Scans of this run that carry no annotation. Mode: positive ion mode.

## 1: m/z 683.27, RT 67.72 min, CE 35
423.12, 4%; 448.75, 2%; 451.21, 1%; 455.11, 2%; 465.12, 10%; 467.14, 100%; 471.33, 2%; 597.22, 7%; 639.28, 99%; 654.51, 2%; 665.37, 2%; 683.42, 1%

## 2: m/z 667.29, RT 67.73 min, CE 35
287.12, 1%; 347.16, 5%; 389.17, 2%; 405.25, 2%; 407.13, 32%; 433.27, 3%; 449.21, 5%; 451.13, 100%; 623.28, 23%

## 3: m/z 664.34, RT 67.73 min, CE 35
217.15, 31%; 218.20, 23%; 230.82, 15%; 248.99, 33%; 250.08, 16%; 250.68, 15%; 257.66, 14%; 320.04, 15%; 323.24, 14%; 338.66, 15%; 347.09, 27%; 395.28, 19%; 412.89, 53%; 445.38, 31%; 453.24, 13%; 456.37, 21%; 483.06, 20%; 484.06, 100%; 491.97, 14%; 534.22, 17%; 607.32, 40%; 608.32, 32%; 619.27, 16%; 628.62, 22%; 629.51, 50%; 632.17, 13%; 645.40, 26%; 646.63, 58%

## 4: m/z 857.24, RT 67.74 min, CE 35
295.06, 26%; 310.43, 35%; 393.12, 17%; 400.31, 39%; 408.06, 53%; 409.41, 30%; 453.48, 46%; 501.38, 22%; 512.09, 24%; 522.66, 42%; 526.42, 36%; 530.43, 31%; 557.26, 16%; 576.22, 27%; 602.48, 21%; 603.28, 39%; 620.29, 47%; 668.48, 18%; 677.49, 13%; 718.68, 35%; 720.36, 20%; 730.12, 44%; 748.44, 38%; 768.49, 100%; 774.10, 16%; 803.01, 39%; 821.06, 21%; 829.66, 33%

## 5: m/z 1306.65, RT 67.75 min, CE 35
1086.60, 18%; 1259.67, 100%; 1288.67, 71%

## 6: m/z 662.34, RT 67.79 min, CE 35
198.83, 11%; 217.18, 21%; 218.09, 24%; 231.05, 23%; 249.05, 51%; 249.88, 26%; 251.16, 11%; 307.14, 16%; 340.27, 13%; 347.29, 15%; 377.03, 18%; 393.03, 18%; 411.64, 30%; 412.43, 13%; 445.11, 19%; 453.63, 18%; 459.14, 19%; 467.04, 27%; 482.65, 50%; 483.88, 100%; 497.53, 13%; 509.38, 20%; 560.11, 18%; 578.36, 13%; 611.37, 18%; 620.49, 14%; 628.48, 12%; 645.27, 20%

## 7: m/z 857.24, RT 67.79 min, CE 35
327.21, 34%; 408.31, 13%; 411.08, 17%; 417.31, 23%; 452.26, 22%; 507.35, 32%; 509.19, 21%; 510.10, 25%; 511.06, 17%; 533.50, 34%; 546.58, 100%; 554.24, 20%; 557.32, 23%; 613.46, 41%; 625.33, 35%; 639.12, 24%; 667.84, 26%; 711.60, 16%; 712.27, 34%; 733.31, 22%; 765.29, 28%; 768.03, 12%; 769.11, 26%; 771.25, 32%; 782.40, 50%; 796.55, 20%; 812.09, 29%; 821.29, 25%

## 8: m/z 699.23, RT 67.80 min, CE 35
276.95, 6%; 319.04, 3%; 330.89, 2%; 336.76, 1%; 344.99, 9%; 353.06, 1%; 362.95, 10%; 378.95, 4%; 397.03, 5%; 404.20, 2%; 404.90, 7%; 422.89, 40%; 439.01, 5%; 464.92, 3%; 481.01, 4%; 482.39, 6%; 483.07, 100%; 492.64, 3%; 493.29, 16%; 536.57, 1%; 613.12, 2%; 620.81, 1%; 625.07, 1%; 638.77, 8%; 639.53, 2%; 655.15, 9%; 680.50, 1%; 681.27, 3%

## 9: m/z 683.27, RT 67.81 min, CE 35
346.91, 2%; 365.14, 2%; 407.24, 1%; 423.15, 3%; 424.31, 2%; 429.01, 3%; 449.16, 1%; 451.05, 3%; 453.20, 1%; 455.34, 2%; 465.11, 10%; 467.12, 100%; 468.12, 24%; 469.16, 2%; 471.55, 2%; 476.29, 2%; 581.26, 2%; 597.25, 2%; 598.25, 4%; 639.21, 39%; 640.27, 54%; 665.79, 4%

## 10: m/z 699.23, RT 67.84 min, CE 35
258.82, 1%; 277.02, 7%; 319.06, 3%; 336.88, 3%; 343.34, 2%; 345.04, 6%; 363.01, 12%; 379.00, 5%; 396.97, 6%; 404.16, 3%; 404.92, 7%; 421.30, 2%; 423.01, 47%; 433.02, 2%; 438.93, 2%; 465.04, 2%; 480.94, 2%; 482.39, 7%; 483.08, 100%; 493.09, 10%; 537.58, 2%; 579.18, 2%; 638.87, 5%; 654.56, 1%; 655.26, 8%; 667.08, 2%; 680.79, 3%; 681.51, 2%

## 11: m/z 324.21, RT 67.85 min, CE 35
212.07, 3%; 268.10, 100%

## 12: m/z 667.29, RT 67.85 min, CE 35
287.89, 2%; 347.21, 3%; 365.18, 4%; 407.12, 29%; 408.18, 11%; 433.19, 2%; 449.27, 4%; 451.10, 100%; 452.17, 48%; 535.77, 1%; 582.15, 1%; 623.59, 13%; 624.39, 22%; 643.63, 1%; 649.70, 1%

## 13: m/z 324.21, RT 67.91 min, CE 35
212.08, 3%; 268.14, 100%; 306.18, 1%

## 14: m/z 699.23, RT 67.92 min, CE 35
251.12, 1%; 277.10, 4%; 290.01, 2%; 345.04, 2%; 362.83, 5%; 379.10, 2%; 396.48, 2%; 397.13, 2%; 404.97, 9%; 418.60, 2%; 422.97, 47%; 437.32, 3%; 465.17, 4%; 481.08, 9%; 483.00, 100%; 485.22, 4%; 493.14, 20%; 536.83, 3%; 558.22, 2%; 579.26, 3%; 593.36, 2%; 613.43, 4%; 620.15, 2%; 639.30, 4%; 654.94, 12%; 655.87, 3%; 680.44, 2%; 681.37, 6%

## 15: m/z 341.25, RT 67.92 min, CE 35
109.02, 1%; 240.19, 2%; 247.26, 1%; 307.26, 3%; 325.19, 100%

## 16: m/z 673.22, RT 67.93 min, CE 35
226.10, 17%; 308.25, 21%; 341.30, 15%; 344.86, 30%; 346.93, 27%; 363.89, 23%; 373.24, 22%; 397.46, 15%; 409.46, 26%; 447.58, 24%; 454.36, 19%; 457.57, 20%; 484.90, 18%; 505.96, 25%; 541.36, 16%; 542.56, 18%; 556.21, 20%; 566.47, 17%; 571.49, 20%; 574.45, 22%; 583.36, 19%; 585.24, 16%; 586.26, 34%; 591.22, 23%; 629.85, 28%; 637.52, 42%; 654.70, 47%; 655.39, 100%

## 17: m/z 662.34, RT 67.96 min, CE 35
217.08, 81%; 227.34, 4%; 230.99, 23%; 248.94, 100%; 296.85, 6%; 339.04, 3%; 375.13, 15%; 379.22, 4%; 392.95, 41%; 410.12, 8%; 410.85, 36%; 429.02, 6%; 445.89, 15%; 480.66, 4%; 481.91, 3%; 500.14, 5%; 543.46, 4%; 546.01, 4%; 558.29, 3%; 566.38, 5%; 580.51, 6%; 591.39, 5%; 625.59, 7%; 627.23, 12%; 633.78, 4%; 634.52, 3%; 643.41, 7%; 644.14, 5%

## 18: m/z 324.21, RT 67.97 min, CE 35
212.11, 3%; 268.16, 100%; 306.14, 1%

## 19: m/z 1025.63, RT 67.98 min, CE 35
320.24, 31%; 367.03, 29%; 391.62, 14%; 431.07, 15%; 487.59, 28%; 507.69, 30%; 523.55, 25%; 537.40, 20%; 577.19, 54%; 597.51, 18%; 631.25, 21%; 637.54, 33%; 665.39, 17%; 685.55, 34%; 699.20, 60%; 701.59, 13%; 717.55, 17%; 721.41, 35%; 737.77, 55%; 757.13, 29%; 827.52, 28%; 845.56, 97%; 861.82, 23%; 863.61, 100%; 878.91, 26%; 993.52, 14%; 1006.95, 27%; 1007.71, 23%

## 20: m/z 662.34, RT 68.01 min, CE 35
210.82, 9%; 217.16, 43%; 230.80, 44%; 233.85, 6%; 238.97, 15%; 248.88, 100%; 373.37, 7%; 374.92, 21%; 391.96, 26%; 392.96, 51%; 398.37, 5%; 410.85, 40%; 428.45, 11%; 435.78, 6%; 444.38, 7%; 445.93, 33%; 446.98, 7%; 465.05, 19%; 466.28, 5%; 499.57, 20%; 543.50, 9%; 572.24, 20%; 584.86, 16%; 598.96, 6%; 633.38, 7%; 634.41, 12%; 643.54, 25%; 645.12, 9%

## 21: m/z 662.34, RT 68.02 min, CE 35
217.16, 16%; 218.20, 49%; 231.10, 27%; 249.10, 62%; 250.01, 19%; 288.73, 18%; 295.16, 20%; 393.00, 24%; 393.98, 17%; 411.02, 47%; 411.88, 16%; 446.51, 13%; 447.41, 19%; 482.98, 100%; 487.35, 17%; 523.61, 32%; 551.25, 13%; 555.43, 18%; 557.30, 19%; 571.54, 20%; 574.43, 26%; 575.32, 15%; 591.48, 17%; 607.27, 23%; 626.13, 24%; 627.54, 13%; 645.58, 48%; 654.38, 28%

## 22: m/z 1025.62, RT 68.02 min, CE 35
335.47, 22%; 351.32, 15%; 413.29, 10%; 431.30, 33%; 515.38, 15%; 535.28, 11%; 537.64, 16%; 541.31, 20%; 551.20, 15%; 569.20, 18%; 581.13, 16%; 611.71, 12%; 640.09, 9%; 685.40, 65%; 699.37, 63%; 701.46, 17%; 725.48, 26%; 734.90, 11%; 819.26, 24%; 827.49, 25%; 843.95, 22%; 845.67, 88%; 862.92, 14%; 863.57, 100%; 877.86, 9%; 905.27, 17%; 1007.49, 26%; 1008.43, 9%

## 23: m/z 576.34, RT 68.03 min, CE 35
174.89, 10%; 217.22, 100%; 249.04, 15%; 256.94, 10%; 258.32, 12%; 262.91, 12%; 266.14, 16%; 271.11, 13%; 276.91, 13%; 292.01, 13%; 325.45, 10%; 357.37, 25%; 393.39, 13%; 395.41, 19%; 396.05, 10%; 415.37, 12%; 429.51, 14%; 460.46, 19%; 463.77, 14%; 469.48, 28%; 502.83, 33%; 513.19, 10%; 517.31, 16%; 533.02, 12%; 534.75, 22%; 539.16, 16%; 558.01, 90%; 558.97, 20%

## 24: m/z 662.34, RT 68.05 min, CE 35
195.25, 4%; 217.09, 61%; 230.92, 45%; 234.02, 9%; 249.00, 100%; 292.03, 8%; 338.39, 5%; 357.22, 10%; 374.98, 10%; 392.98, 53%; 410.06, 5%; 410.87, 42%; 445.97, 5%; 465.45, 6%; 499.49, 12%; 501.12, 6%; 513.08, 4%; 515.55, 5%; 543.48, 7%; 572.12, 15%; 576.57, 5%; 609.44, 7%; 616.04, 10%; 618.30, 5%; 634.49, 7%; 643.63, 5%; 644.40, 20%; 653.19, 16%

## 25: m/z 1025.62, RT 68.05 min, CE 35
285.64, 25%; 291.35, 37%; 343.24, 20%; 377.26, 28%; 425.27, 28%; 448.29, 35%; 479.00, 39%; 499.27, 18%; 527.20, 16%; 553.60, 44%; 574.68, 29%; 579.59, 16%; 593.30, 17%; 663.67, 28%; 685.66, 33%; 686.52, 15%; 698.46, 32%; 699.50, 53%; 715.76, 16%; 717.50, 51%; 783.80, 14%; 791.47, 23%; 827.01, 15%; 845.41, 69%; 870.56, 16%; 879.64, 39%; 1006.66, 20%; 1007.65, 100%

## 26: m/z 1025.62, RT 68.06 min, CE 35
416.06, 25%; 425.55, 20%; 428.76, 16%; 435.15, 26%; 532.54, 26%; 544.55, 31%; 590.62, 22%; 599.51, 18%; 605.08, 30%; 626.16, 22%; 637.42, 100%; 656.46, 52%; 664.68, 25%; 668.44, 37%; 685.52, 26%; 686.48, 90%; 700.44, 86%; 716.55, 17%; 718.35, 21%; 737.50, 26%; 766.71, 20%; 813.60, 55%; 845.33, 38%; 862.37, 31%; 864.52, 33%; 944.19, 42%; 1008.28, 55%; 1008.89, 37%

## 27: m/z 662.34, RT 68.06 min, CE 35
216.92, 47%; 218.25, 53%; 253.05, 30%; 279.28, 20%; 359.19, 32%; 381.22, 37%; 392.57, 45%; 410.94, 31%; 419.40, 15%; 423.42, 17%; 432.10, 16%; 449.22, 18%; 459.30, 17%; 482.51, 34%; 483.24, 29%; 495.58, 24%; 515.17, 28%; 517.28, 15%; 534.56, 32%; 543.36, 22%; 555.36, 15%; 557.20, 20%; 571.09, 20%; 607.29, 100%; 615.61, 46%; 619.54, 14%; 644.87, 18%; 646.01, 18%

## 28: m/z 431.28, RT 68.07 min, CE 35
149.04, 8%; 162.97, 13%; 189.13, 8%; 221.16, 8%; 227.20, 12%; 229.13, 10%; 255.09, 11%; 257.29, 24%; 265.29, 15%; 267.23, 23%; 277.01, 8%; 283.12, 8%; 285.20, 35%; 299.14, 13%; 311.38, 11%; 313.29, 8%; 325.36, 8%; 327.16, 13%; 329.32, 9%; 339.16, 14%; 351.39, 19%; 367.41, 11%; 369.22, 32%; 377.19, 19%; 385.20, 17%; 395.15, 61%; 413.09, 100%; 413.83, 12%

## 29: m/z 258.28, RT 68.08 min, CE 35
84.89, 1%; 212.11, 1%; 240.21, 100%

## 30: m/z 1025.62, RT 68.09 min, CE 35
318.27, 46%; 339.18, 18%; 391.36, 23%; 395.59, 29%; 424.35, 21%; 454.33, 15%; 542.40, 15%; 564.52, 47%; 571.63, 25%; 572.27, 29%; 578.24, 38%; 680.13, 27%; 694.50, 29%; 699.46, 27%; 700.70, 44%; 712.44, 48%; 716.55, 29%; 733.60, 12%; 743.75, 40%; 846.85, 39%; 882.78, 14%; 893.81, 18%; 894.47, 31%; 927.25, 61%; 934.48, 34%; 954.44, 27%; 972.23, 35%; 1008.48, 100%

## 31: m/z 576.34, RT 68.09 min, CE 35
203.12, 11%; 204.95, 6%; 211.07, 12%; 257.11, 11%; 265.12, 8%; 283.29, 8%; 326.12, 7%; 374.89, 6%; 377.57, 6%; 387.38, 7%; 395.17, 31%; 399.47, 9%; 413.31, 27%; 429.30, 9%; 431.28, 25%; 452.95, 11%; 456.13, 12%; 509.37, 13%; 512.87, 9%; 517.34, 9%; 530.52, 9%; 533.18, 10%; 540.97, 17%; 545.02, 7%; 547.15, 6%; 558.20, 24%; 559.32, 100%; 559.98, 7%

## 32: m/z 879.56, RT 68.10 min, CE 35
253.23, 22%; 301.40, 10%; 323.49, 15%; 329.25, 22%; 377.66, 16%; 389.50, 5%; 395.48, 12%; 421.50, 4%; 425.18, 24%; 465.53, 7%; 551.60, 28%; 553.59, 12%; 569.39, 6%; 573.31, 22%; 680.53, 19%; 685.49, 4%; 699.50, 100%; 701.18, 31%; 717.59, 17%; 775.37, 8%; 793.14, 6%; 825.51, 7%; 832.91, 15%; 835.50, 13%; 836.40, 7%; 842.44, 19%; 843.86, 17%; 861.30, 9%

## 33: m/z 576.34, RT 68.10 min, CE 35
176.93, 16%; 217.17, 100%; 262.12, 13%; 265.14, 9%; 279.85, 8%; 289.24, 11%; 299.11, 8%; 311.16, 7%; 322.36, 13%; 327.21, 7%; 331.26, 7%; 360.21, 7%; 364.36, 8%; 386.26, 19%; 397.13, 14%; 413.97, 30%; 441.70, 13%; 463.63, 7%; 486.62, 7%; 513.05, 13%; 526.20, 11%; 530.66, 12%; 540.99, 23%; 544.08, 7%; 547.56, 18%; 557.72, 27%; 558.55, 39%; 559.50, 29%

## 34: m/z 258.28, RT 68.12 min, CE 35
84.93, 2%; 199.97, 2%; 240.22, 100%

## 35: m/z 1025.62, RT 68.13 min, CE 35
357.25, 56%; 385.40, 44%; 414.22, 47%; 419.15, 25%; 444.19, 29%; 536.45, 37%; 538.42, 33%; 564.22, 67%; 566.53, 91%; 570.38, 57%; 574.36, 30%; 578.20, 43%; 680.45, 56%; 686.43, 88%; 698.52, 100%; 700.83, 39%; 702.19, 58%; 709.55, 95%; 734.70, 37%; 780.51, 57%; 844.38, 47%; 864.30, 73%; 889.10, 40%; 946.56, 29%; 963.31, 100%; 970.27, 50%; 990.74, 100%; 1008.02, 33%

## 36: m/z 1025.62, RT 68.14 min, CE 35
354.48, 17%; 391.08, 49%; 436.24, 52%; 456.44, 43%; 470.15, 83%; 562.84, 16%; 610.82, 29%; 639.55, 21%; 664.73, 28%; 686.73, 29%; 724.98, 59%; 728.68, 13%; 845.77, 100%; 847.24, 34%; 863.15, 45%; 991.59, 32%; 1008.48, 19%; 1009.19, 97%

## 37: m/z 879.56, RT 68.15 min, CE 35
251.18, 11%; 257.96, 21%; 303.27, 17%; 315.45, 12%; 383.07, 21%; 455.37, 23%; 493.17, 41%; 495.22, 49%; 501.16, 12%; 535.65, 21%; 581.43, 27%; 594.04, 25%; 603.23, 12%; 617.37, 49%; 661.53, 13%; 673.27, 11%; 681.58, 40%; 699.60, 81%; 717.64, 31%; 719.36, 80%; 732.78, 13%; 745.45, 100%; 765.52, 21%; 797.34, 53%; 804.53, 35%; 835.51, 50%; 861.26, 19%; 863.04, 34%

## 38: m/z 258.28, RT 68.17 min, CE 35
84.98, 1%; 214.23, 2%; 240.19, 100%

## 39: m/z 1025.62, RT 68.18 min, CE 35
365.23, 20%; 392.32, 32%; 413.32, 44%; 496.31, 44%; 619.21, 50%; 675.48, 17%; 682.70, 34%; 700.54, 61%; 711.38, 20%; 713.36, 45%; 714.59, 17%; 729.97, 49%; 756.16, 21%; 845.55, 59%; 847.77, 18%; 865.46, 46%; 900.88, 31%; 904.43, 15%; 949.37, 40%; 983.59, 100%; 995.76, 12%

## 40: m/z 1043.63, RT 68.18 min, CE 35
350.22, 27%; 431.22, 79%; 575.41, 47%; 593.37, 55%; 610.78, 89%; 623.24, 52%; 630.23, 66%; 755.47, 72%; 880.06, 35%; 884.95, 49%; 939.28, 48%; 970.41, 38%; 997.21, 100%; 1030.71, 26%

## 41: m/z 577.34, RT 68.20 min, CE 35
165.00, 13%; 178.94, 9%; 221.20, 23%; 265.29, 9%; 267.29, 10%; 277.17, 17%; 294.31, 10%; 295.15, 10%; 333.47, 14%; 353.15, 15%; 375.32, 9%; 376.35, 8%; 377.27, 26%; 395.27, 18%; 413.19, 16%; 415.31, 12%; 420.36, 14%; 431.32, 38%; 444.98, 9%; 487.03, 8%; 517.54, 13%; 523.31, 30%; 530.81, 8%; 531.55, 8%; 536.22, 9%; 541.33, 74%; 558.66, 52%; 559.36, 100%

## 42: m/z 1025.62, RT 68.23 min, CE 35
510.11, 15%; 562.52, 15%; 723.02, 21%; 819.54, 37%; 837.62, 16%; 865.38, 14%; 876.26, 57%; 881.41, 100%; 924.55, 15%; 973.69, 53%; 983.70, 19%; 1009.81, 63%

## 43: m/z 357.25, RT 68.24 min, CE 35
160.91, 2%; 171.13, 2%; 175.17, 2%; 189.11, 1%; 199.21, 1%; 209.08, 1%; 213.05, 1%; 245.12, 3%; 253.13, 1%; 263.10, 3%; 269.19, 2%; 297.23, 1%; 311.17, 1%; 313.08, 2%; 315.99, 2%; 321.29, 7%; 330.48, 1%; 339.23, 100%; 341.06, 1%; 348.26, 1%

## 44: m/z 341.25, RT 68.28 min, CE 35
240.23, 1%; 247.24, 1%; 307.22, 4%; 325.23, 100%

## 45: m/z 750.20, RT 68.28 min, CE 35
356.22, 20%; 368.45, 35%; 385.43, 21%; 405.57, 16%; 431.50, 27%; 464.90, 11%; 497.28, 51%; 505.18, 16%; 523.13, 25%; 535.04, 11%; 559.33, 31%; 560.32, 15%; 569.05, 52%; 570.16, 26%; 574.15, 24%; 587.48, 100%; 599.20, 15%; 605.82, 14%; 629.92, 15%; 654.08, 18%; 658.35, 17%; 677.16, 13%; 703.25, 11%; 714.28, 61%; 718.82, 30%; 731.25, 97%; 732.11, 78%; 736.36, 41%

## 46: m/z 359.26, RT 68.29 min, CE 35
123.13, 3%; 159.15, 3%; 177.03, 2%; 197.15, 2%; 200.17, 2%; 233.15, 1%; 245.26, 1%; 247.18, 5%; 251.27, 8%; 261.10, 1%; 265.21, 2%; 271.19, 2%; 275.82, 2%; 285.18, 1%; 296.18, 2%; 299.37, 3%; 301.05, 1%; 313.43, 3%; 317.37, 2%; 318.16, 2%; 323.21, 13%; 324.62, 3%; 327.29, 4%; 329.25, 3%; 331.47, 2%; 336.86, 2%; 341.25, 100%; 342.11, 4%

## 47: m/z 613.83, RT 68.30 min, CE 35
176.77, 5%; 244.74, 6%; 251.34, 7%; 256.92, 9%; 267.27, 5%; 331.21, 6%; 341.38, 6%; 349.55, 13%; 353.20, 6%; 365.13, 5%; 369.28, 6%; 372.94, 11%; 391.40, 7%; 409.39, 13%; 425.01, 5%; 441.09, 5%; 510.88, 12%; 514.33, 7%; 525.59, 5%; 539.08, 6%; 555.47, 9%; 567.58, 8%; 569.35, 100%; 570.40, 20%; 595.13, 35%; 595.78, 5%; 596.57, 7%; 604.09, 5%

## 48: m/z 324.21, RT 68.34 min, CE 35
212.10, 3%; 268.11, 100%; 306.14, 2%

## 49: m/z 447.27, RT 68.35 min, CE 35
147.02, 16%; 161.09, 9%; 163.01, 7%; 196.87, 12%; 201.22, 7%; 225.31, 13%; 229.10, 19%; 230.97, 7%; 257.28, 17%; 265.11, 17%; 267.39, 10%; 269.02, 10%; 271.28, 13%; 275.25, 8%; 279.19, 10%; 285.28, 77%; 294.93, 9%; 309.46, 11%; 331.14, 7%; 333.35, 9%; 335.26, 9%; 338.10, 8%; 341.26, 8%; 375.33, 9%; 391.16, 8%; 401.17, 22%; 411.01, 22%; 429.41, 100%

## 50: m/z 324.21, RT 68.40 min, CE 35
212.13, 4%; 268.11, 100%; 306.21, 1%

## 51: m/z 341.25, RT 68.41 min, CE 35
240.35, 1%; 307.13, 3%; 325.22, 100%; 326.41, 6%

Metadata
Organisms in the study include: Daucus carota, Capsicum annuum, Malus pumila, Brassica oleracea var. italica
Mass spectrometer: LTQ-FT (Thermo Fisher Scientific)
Sample: isolate: KDRI2022_SE62_KP008; tissue: fruit; organism: Capsicum annuum
Data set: LC-MS analysis of 15 vegetables and fruits
